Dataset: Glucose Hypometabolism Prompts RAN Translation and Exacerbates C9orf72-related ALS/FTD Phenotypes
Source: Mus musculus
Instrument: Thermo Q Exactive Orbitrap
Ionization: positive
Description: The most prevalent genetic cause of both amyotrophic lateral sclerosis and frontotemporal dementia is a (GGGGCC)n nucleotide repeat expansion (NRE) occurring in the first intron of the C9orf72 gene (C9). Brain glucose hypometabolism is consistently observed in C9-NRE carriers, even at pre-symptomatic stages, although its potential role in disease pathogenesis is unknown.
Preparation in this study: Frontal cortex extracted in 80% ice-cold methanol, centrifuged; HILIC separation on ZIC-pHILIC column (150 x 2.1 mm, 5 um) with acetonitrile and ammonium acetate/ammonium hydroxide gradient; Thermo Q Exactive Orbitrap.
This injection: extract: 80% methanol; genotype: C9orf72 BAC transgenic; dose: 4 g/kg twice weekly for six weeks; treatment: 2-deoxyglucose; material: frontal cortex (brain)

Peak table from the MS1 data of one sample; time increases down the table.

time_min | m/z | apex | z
7.93 | 137.065 | 6.0e4 | -
7.93 | 366.176 | 6.0e4 | -
7.93 | 156.076 | 4.2e4 | -
7.93 | 230.230 | 4.0e4 | -
7.95 | 94.065 | 3.3e5 | 1
7.95 | 151.075 | 3.3e5 | -
7.95 | 166.107 | 1.4e5 | -
7.95 | 155.117 | 8.4e4 | -
7.95 | 172.133 | 5.6e4 | -
7.95 | 208.990 | 4.0e4 | -
7.95 | 119.060 | 3.9e4 | -
7.95 | 228.195 | 3.6e4 | -
7.95 | 222.097 | 3.6e4 | -
7.96 | 227.095 | 4.4e5 | -
7.96 | 199.039 | 1.4e5 | -
7.96 | 117.102 | 1.1e5 | -
7.96 | 284.159 | 6.7e4 | -
7.96 | 193.143 | 6.5e4 | -
7.96 | 601.332 | 4.9e4 | -
7.96 | 213.131 | 4.9e4 | -
7.96 | 170.117 | 4.0e4 | -
7.96 | 252.143 | 3.8e4 | -
7.96 | 213.159 | 3.5e4 | -
7.96 | 89.071 | 3.3e4 | -
7.96 | 314.170 | 3.1e4 | -
7.98 | 152.070 | 2.7e5 | 1
7.98 | 134.117 | 2.0e5 | -
7.98 | 269.124 | 9.9e4 | -
7.98 | 211.112 | 9.7e4 | -
7.98 | 141.102 | 7.7e4 | -
7.98 | 385.074 | 7.1e4 | -
7.98 | 220.117 | 5.5e4 | -
7.98 | 143.118 | 4.7e4 | -
7.98 | 202.155 | 4.2e4 | -
7.98 | 185.092 | 4.1e4 | -
7.98 | 269.087 | 4.0e4 | -
7.98 | 136.021 | 3.7e4 | -
7.98 | 245.149 | 3.6e4 | -
7.98 | 201.123 | 3.0e4 | -
8.00 | 203.125 | 1.4e5 | -
8.00 | 192.123 | 9.0e4 | -
8.00 | 244.078 | 8.7e4 | -
8.00 | 329.621 | 8.5e4 | -
8.00 | 635.195 | 5.5e4 | -
8.00 | 271.112 | 5.5e4 | -
8.00 | 194.084 | 5.3e4 | -
8.00 | 135.002 | 4.2e4 | -
8.00 | 234.169 | 3.9e4 | -
8.00 | 246.094 | 3.7e4 | -
8.02 | 95.060 | 5.0e5 | -
8.02 | 112.087 | 3.2e5 | -
8.02 | 215.138 | 2.5e5 | -
8.02 | 103.086 | 1.3e5 | -
8.02 | 196.080 | 1.2e5 | -
8.02 | 241.129 | 4.3e4 | -
8.02 | 203.102 | 4.2e4 | -
8.02 | 252.015 | 4.2e4 | -
8.02 | 189.035 | 3.9e4 | -
8.02 | 233.914 | 3.9e4 | -
8.02 | 122.081 | 3.8e4 | -
8.02 | 235.912 | 3.7e4 | -
8.02 | 106.086 | 3.5e4 | -
8.02 | 165.102 | 3.3e4 | -
8.02 | 174.148 | 3.1e4 | -
8.04 | 152.056 | 4.7e5 | -
8.04 | 146.980 | 2.5e5 | -
8.04 | 137.071 | 1.9e5 | -
8.04 | 156.051 | 8.7e4 | -
8.04 | 372.234 | 6.8e4 | -
8.04 | 156.102 | 3.7e4 | -
8.04 | 239.138 | 3.4e4 | -
8.04 | 400.243 | 3.4e4 | -
8.04 | 184.108 | 3.1e4 | -
8.06 | 126.055 | 3.1e5 | -
8.06 | 217.118 | 2.8e5 | -
8.06 | 195.120 | 1.6e5 | -
8.06 | 260.093 | 1.2e5 | -
8.06 | 139.086 | 8.5e4 | -
8.06 | 186.098 | 8.0e4 | -
8.06 | 365.637 | 6.1e4 | -
8.06 | 228.098 | 5.6e4 | -
8.06 | 142.086 | 5.5e4 | -
8.06 | 157.076 | 5.4e4 | -
8.06 | 207.159 | 4.8e4 | -
8.06 | 176.164 | 4.2e4 | -
8.06 | 135.055 | 3.8e4 | -
8.06 | 362.227 | 3.7e4 | -
8.06 | 149.059 | 3.7e4 | -
8.06 | 371.239 | 3.3e4 | -
8.06 | 200.034 | 3.1e4 | -
8.06 | 154.086 | 3.1e4 | -
8.08 | 268.103 | 2.6e5 | -
8.08 | 156.057 | 2.1e5 | -
8.08 | 503.214 | 1.5e5 | -
8.08 | 184.096 | 1.3e5 | -
8.08 | 116.064 | 1.1e5 | -
8.08 | 206.066 | 6.6e4 | -
8.08 | 422.203 | 6.5e4 | -
8.08 | 185.064 | 6.4e4 | -
8.08 | 481.232 | 5.9e4 | -
8.08 | 186.185 | 5.8e4 | -
8.08 | 366.150 | 4.9e4 | -
8.08 | 138.037 | 4.7e4 | -
8.08 | 231.144 | 4.5e4 | -
8.08 | 263.589 | 4.1e4 | -
8.10 | 116.066 | 4.0e5 | -
8.10 | 271.053 | 3.5e5 | 1
8.10 | 443.182 | 3.1e5 | 1
8.10 | 248.135 | 2.2e5 | -
8.10 | 287.117 | 1.6e5 | -
8.10 | 307.038 | 1.6e5 | -
8.10 | 260.196 | 1.5e5 | -
8.10 | 166.072 | 6.8e4 | -
8.10 | 397.255 | 5.0e4 | -
8.10 | 134.060 | 4.7e4 | -
8.10 | 126.066 | 4.1e4 | -
8.10 | 242.150 | 3.9e4 | -
8.10 | 276.066 | 3.4e4 | -
8.12 | 160.108 | 3.4e5 | -
8.12 | 223.058 | 1.8e5 | -
8.12 | 299.104 | 1.8e5 | -
8.12 | 364.134 | 1.3e5 | -
8.12 | 285.056 | 1.2e5 | -
8.12 | 219.018 | 1.1e5 | -
8.12 | 139.018 | 1.1e5 | -
8.12 | 359.126 | 1.0e5 | -
8.12 | 401.653 | 1.0e5 | -
8.12 | 287.027 | 9.8e4 | -
8.12 | 359.228 | 9.5e4 | -
8.12 | 118.082 | 8.6e4 | -
8.12 | 231.133 | 8.4e4 | -
8.12 | 255.064 | 7.9e4 | -
8.12 | 322.054 | 6.6e4 | -
8.12 | 288.121 | 6.2e4 | -
8.12 | 220.070 | 5.9e4 | -
8.12 | 266.097 | 5.0e4 | -
8.12 | 221.016 | 4.7e4 | -
8.12 | 194.048 | 4.6e4 | -
8.12 | 150.091 | 4.6e4 | -
8.12 | 267.133 | 4.0e4 | -
8.12 | 347.106 | 3.7e4 | -
8.12 | 214.126 | 3.5e4 | -
8.14 | 104.102 | 4.8e5 | -
8.14 | 421.200 | 4.4e5 | -
8.14 | 203.139 | 4.2e5 | 1
8.14 | 510.205 | 3.0e5 | 1
8.14 | 296.109 | 2.3e5 | -
8.14 | 302.206 | 1.6e5 | -
8.14 | 335.189 | 1.4e5 | -
8.14 | 113.071 | 1.4e5 | -
8.14 | 168.076 | 1.2e5 | -
8.14 | 239.086 | 1.2e5 | -
8.14 | 182.084 | 1.0e5 | -
8.14 | 327.157 | 9.6e4 | -
8.14 | 390.136 | 5.4e4 | -
8.14 | 342.151 | 3.3e4 | -
8.16 | 104.103 | 5.4e5 | -
8.16 | 375.104 | 3.7e5 | 1
8.16 | 104.101 | 2.0e5 | -
8.16 | 582.209 | 1.2e5 | -
8.16 | 245.160 | 1.2e5 | -
8.16 | 496.199 | 7.9e4 | -
8.16 | 74.778 | 7.7e4 | -
8.16 | 316.088 | 7.6e4 | -
8.16 | 536.164 | 5.5e4 | -
8.16 | 285.095 | 5.0e4 | -
8.16 | 572.238 | 4.4e4 | -
8.18 | 553.265 | 4.3e5 | 1
8.18 | 560.227 | 1.1e5 | -
8.18 | 829.393 | 9.9e4 | -
8.18 | 104.098 | 9.3e4 | -
8.18 | 851.374 | 8.1e4 | -
8.18 | 488.223 | 7.3e4 | -
8.18 | 228.232 | 4.4e4 | -
8.18 | 240.065 | 4.4e4 | -
8.18 | 611.182 | 3.8e4 | -
8.20 | 299.136 | 2.2e5 | -
8.20 | 434.174 | 1.3e5 | -
8.20 | 158.092 | 8.4e4 | -
8.20 | 273.155 | 8.2e4 | -
8.20 | 283.144 | 8.1e4 | -
8.20 | 104.077 | 7.6e4 | -
8.20 | 651.232 | 7.5e4 | -
8.20 | 277.156 | 5.7e4 | -
8.20 | 226.091 | 4.4e4 | -
8.22 | 307.146 | 9.1e4 | -
8.22 | 183.061 | 7.4e4 | -
8.22 | 307.084 | 4.4e4 | -
8.24 | 147.117 | 2.5e5 | -
8.24 | 289.136 | 1.2e5 | -
8.24 | 169.079 | 7.9e4 | -
8.24 | 457.106 | 6.2e4 | -
8.24 | 184.060 | 4.0e4 | -
8.26 | 329.128 | 1.6e5 | -
8.26 | 306.158 | 9.1e4 | -
8.26 | 184.045 | 4.6e4 | -
8.26 | 166.054 | 4.2e4 | -
8.28 | 306.080 | 2.4e5 | -
8.28 | 164.091 | 9.9e4 | -
8.28 | 166.051 | 9.0e4 | -
8.28 | 187.180 | 3.3e4 | -
8.28 | 140.081 | 3.1e4 | -
8.30 | 206.077 | 4.4e5 | 1
8.30 | 241.079 | 3.3e5 | -
8.30 | 688.154 | 1.4e5 | 1
8.30 | 164.037 | 1.1e5 | -
8.30 | 172.169 | 6.7e4 | -
8.30 | 375.234 | 3.9e4 | -
8.30 | 392.151 | 3.4e4 | -
8.30 | 145.133 | 3.2e4 | -
8.30 | 165.102 | 3.0e4 | -
8.32 | 310.094 | 1.5e5 | -
8.32 | 185.021 | 7.1e4 | -
8.32 | 104.121 | 6.6e4 | -
8.32 | 136.021 | 3.4e4 | -
8.32 | 96.063 | 3.4e4 | -
8.34 | 104.112 | 3.5e5 | -
8.34 | 182.031 | 2.3e5 | -
8.34 | 324.128 | 1.4e5 | 1
8.34 | 104.091 | 9.8e4 | -
8.34 | 104.079 | 7.8e4 | -
8.34 | 292.102 | 7.3e4 | -
8.34 | 104.136 | 5.3e4 | -
8.34 | 104.124 | 4.7e4 | -
8.34 | 119.060 | 4.5e4 | -
8.34 | 146.018 | 3.9e4 | -
8.37 | 190.143 | 4.1e5 | -
8.37 | 161.092 | 1.4e5 | -
8.37 | 274.091 | 8.8e4 | -
8.37 | 105.074 | 5.6e4 | -
8.37 | 193.081 | 5.2e4 | -
8.37 | 97.040 | 3.4e4 | -
8.37 | 684.200 | 3.3e4 | -
8.37 | 118.065 | 3.1e4 | -
8.39 | 104.114 | 1.2e5 | -
8.39 | 359.102 | 9.8e4 | -
8.39 | 128.070 | 9.1e4 | -
8.39 | 104.120 | 7.0e4 | -
8.39 | 346.110 | 6.5e4 | -
8.39 | 104.138 | 4.0e4 | -
8.39 | 206.027 | 3.7e4 | -
8.39 | 269.044 | 3.5e4 | -
8.39 | 112.039 | 3.3e4 | -
8.39 | 247.096 | 3.0e4 | -
8.41 | 234.076 | 2.1e5 | -
8.41 | 215.063 | 1.8e5 | -
8.41 | 493.232 | 1.0e5 | -
8.41 | 332.076 | 7.5e4 | -
8.41 | 104.992 | 6.7e4 | -
8.41 | 263.052 | 6.6e4 | -
8.41 | 250.050 | 4.7e4 | -
8.41 | 165.113 | 4.3e4 | -
8.41 | 197.004 | 4.0e4 | -
8.41 | 323.064 | 3.9e4 | -
8.41 | 147.076 | 3.6e4 | -
8.41 | 196.096 | 3.5e4 | -
8.41 | 180.978 | 3.4e4 | -
8.41 | 393.296 | 3.1e4 | -
8.41 | 173.128 | 3.0e4 | -
8.43 | 100.112 | 1.1e5 | -
8.43 | 109.076 | 5.9e4 | -
8.43 | 178.107 | 5.0e4 | -
8.43 | 515.214 | 4.9e4 | -
8.43 | 224.112 | 4.4e4 | -
8.43 | 220.117 | 4.2e4 | -
8.43 | 458.165 | 3.7e4 | -
8.43 | 405.198 | 3.7e4 | -
8.45 | 141.065 | 3.2e5 | -
8.45 | 132.076 | 3.2e5 | -
8.45 | 189.123 | 3.2e5 | -
8.45 | 310.175 | 1.7e5 | -
8.45 | 191.102 | 1.7e5 | -
8.45 | 215.074 | 1.4e5 | -
8.45 | 145.097 | 4.9e4 | -
8.45 | 280.138 | 4.5e4 | -
8.45 | 168.065 | 4.3e4 | -
8.47 | 343.085 | 3.7e5 | -
8.47 | 387.124 | 1.9e5 | -
8.47 | 160.125 | 1.6e5 | -
8.47 | 175.107 | 1.3e5 | -
8.47 | 369.212 | 1.1e5 | -
8.47 | 227.113 | 1.1e5 | -
8.47 | 124.039 | 6.9e4 | -
8.47 | 156.076 | 6.1e4 | -
8.47 | 175.022 | 6.0e4 | -
8.49 | 321.103 | 1.4e5 | -
8.49 | 126.091 | 6.9e4 | -
8.49 | 447.135 | 6.4e4 | -
8.49 | 251.184 | 5.8e4 | -
8.51 | 274.186 | 1.9e5 | -
8.51 | 184.094 | 1.4e5 | -
8.51 | 103.039 | 7.3e4 | -
8.51 | 359.058 | 6.3e4 | -
8.51 | 194.061 | 3.3e4 | -
8.53 | 182.117 | 2.0e5 | -
8.53 | 456.127 | 6.8e4 | -
8.55 | 212.127 | 3.6e5 | -
8.55 | 90.055 | 2.0e5 | -
8.55 | 184.080 | 1.7e5 | -
8.59 | 265.211 | 4.3e5 | -
8.59 | 207.206 | 3.4e5 | -
8.59 | 172.133 | 5.5e4 | -
8.61 | 180.044 | 1.1e5 | -
8.61 | 225.029 | 1.0e5 | -
8.61 | 148.993 | 5.8e4 | -
8.63 | 124.075 | 3.1e5 | -
8.63 | 107.966 | 1.1e5 | -
8.65 | 104.126 | 1.2e5 | -
8.65 | 104.088 | 7.3e4 | -
8.65 | 114.055 | 6.2e4 | -
8.67 | 146.111 | 1.0e5 | -
8.67 | 97.076 | 6.2e4 | -
8.67 | 670.857 | 5.7e4 | -
8.67 | 104.125 | 4.9e4 | -
8.67 | 207.077 | 4.9e4 | -
8.69 | 162.119 | 4.4e5 | 1
8.69 | 211.068 | 3.8e5 | -
8.69 | 144.102 | 2.8e5 | -
8.69 | 421.200 | 2.1e5 | -
8.69 | 122.071 | 9.5e4 | -
8.69 | 146.112 | 9.3e4 | -
8.69 | 148.121 | 7.8e4 | -
8.69 | 149.117 | 6.0e4 | -
8.69 | 171.076 | 5.3e4 | -
8.69 | 167.012 | 5.0e4 | -
8.69 | 153.102 | 5.0e4 | -
8.69 | 148.124 | 4.2e4 | -
8.71 | 217.154 | 2.4e5 | -
8.71 | 123.044 | 1.9e5 | -
8.71 | 130.050 | 1.3e5 | -
8.71 | 223.107 | 1.1e5 | -
8.71 | 162.123 | 8.8e4 | -
8.71 | 208.075 | 7.4e4 | -
8.71 | 118.065 | 7.0e4 | -
8.71 | 184.045 | 6.0e4 | -
8.71 | 172.060 | 5.4e4 | -
8.71 | 164.070 | 4.9e4 | -
8.71 | 124.112 | 4.5e4 | -
8.71 | 230.230 | 3.7e4 | -
8.73 | 116.107 | 5.3e5 | 1
8.73 | 74.096 | 4.5e5 | -
8.73 | 229.079 | 3.7e5 | 1
8.73 | 140.001 | 2.5e5 | -
8.73 | 147.117 | 1.9e5 | -
8.73 | 443.182 | 1.8e5 | -
8.73 | 147.044 | 1.3e5 | -
8.73 | 243.060 | 1.3e5 | -
8.73 | 119.049 | 1.0e5 | -
8.73 | 171.027 | 9.8e4 | -
8.73 | 228.089 | 7.4e4 | -
8.73 | 145.133 | 7.2e4 | -
8.73 | 88.112 | 7.1e4 | -
8.73 | 280.048 | 4.7e4 | -
8.73 | 143.118 | 4.2e4 | -
8.73 | 220.117 | 4.2e4 | -
8.73 | 190.118 | 4.1e4 | -
8.73 | 179.994 | 4.1e4 | -
8.73 | 198.208 | 4.0e4 | -
8.73 | 254.652 | 3.7e4 | -
8.73 | 156.051 | 3.4e4 | -
8.73 | 149.128 | 3.4e4 | -
8.73 | 130.122 | 3.3e4 | -
8.73 | 152.081 | 3.3e4 | -
8.73 | 150.091 | 3.1e4 | -
8.73 | 362.227 | 3.0e4 | -
8.75 | 100.112 | 3.1e5 | -
8.75 | 200.022 | 2.9e5 | -
8.75 | 150.112 | 7.2e4 | -
8.75 | 144.047 | 6.2e4 | -
8.75 | 257.124 | 5.6e4 | -
8.75 | 261.144 | 5.1e4 | -
8.75 | 343.057 | 5.0e4 | -
8.75 | 90.066 | 3.9e4 | -
8.75 | 191.164 | 3.6e4 | -
8.75 | 120.102 | 3.6e4 | -
8.75 | 234.133 | 3.1e4 | -
8.77 | 95.060 | 4.9e5 | 1
8.77 | 670.356 | 8.2e4 | 1
8.77 | 169.079 | 6.9e4 | -
8.77 | 141.102 | 5.4e4 | -
8.77 | 127.123 | 4.8e4 | -
8.77 | 287.095 | 4.7e4 | -
8.77 | 111.091 | 3.6e4 | -
8.77 | 208.039 | 3.6e4 | -
8.77 | 170.081 | 3.0e4 | -
8.80 | 194.113 | 2.7e5 | -
8.80 | 225.071 | 1.5e5 | -
8.80 | 226.044 | 1.4e5 | -
8.80 | 244.094 | 1.4e5 | -
8.80 | 160.097 | 6.1e4 | -
8.80 | 156.101 | 4.6e4 | -
8.80 | 144.927 | 4.5e4 | -
8.80 | 79.990 | 3.6e4 | -
8.80 | 227.069 | 3.5e4 | -
8.80 | 208.990 | 3.3e4 | -
8.80 | 75.100 | 3.0e4 | -
8.82 | 143.081 | 1.2e5 | -
8.82 | 270.063 | 7.7e4 | -
8.82 | 180.102 | 6.8e4 | -
8.82 | 112.112 | 5.3e4 | -
